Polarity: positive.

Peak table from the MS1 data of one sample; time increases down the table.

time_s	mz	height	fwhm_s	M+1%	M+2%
223	402.169	1.6e1	4	-	-
223	145.935	1.4e1	2	-	-
223	236.938	7.1e0	7	-	-
224	102.094	2.6e1	7	-	-
224	110.019	1.2e1	9	-	-
224	100.511	7.1e0	5	-	-
225	201.001	7.1e0	6	-	-
225	130.969	4.4e1	19	-	-
226	408.188	3.4e1	3	-	-
227	115.968	1.2e1	3	-	-
227	158.002	1.1e1	8	-	-
228	596.158	2.9e1	5	-	-
228	675.087	2.7e1	4	-	-
228	580.921	2.2e1	3	-	-
228	724.063	2.0e1	3	-	-
228	924.646	1.9e1	3	-	-
228	610.110	1.3e1	4	-	-
229	1218.214	8.9e0	4	-	-
229	102.019	8.1e0	6	-	-
229	1213.199	8.1e0	6	-	-
230	113.968	5.2e1	3	-	-
230	128.956	3.3e1	7	-	-
231	409.181	1.3e1	3	-	-
231	112.022	7.3e0	4	-	-
232	1161.304	5.0e1	2	-	-
232	579.140	3.9e1	3	-	-
232	338.555	2.4e1	4	-	-
232	143.965	9.1e0	5	-	-
233	115.967	1.4e1	6	-	-
234	130.967	3.9e1	8	-	-
234	310.031	1.0e1	3	-	-
234	724.077	1.3e1	2	-	-
235	186.956	2.7e1	8	-	-
235	158.005	1.2e1	7	-	-
236	1275.235	3.3e1	3	-	-
236	609.144	5.0e1	3	-	-
236	545.041	2.1e1	4	-	-
236	172.001	9.0e0	4	-	-
237	154.996	1.7e1	5	-	-
237	110.019	1.3e1	4	-	-
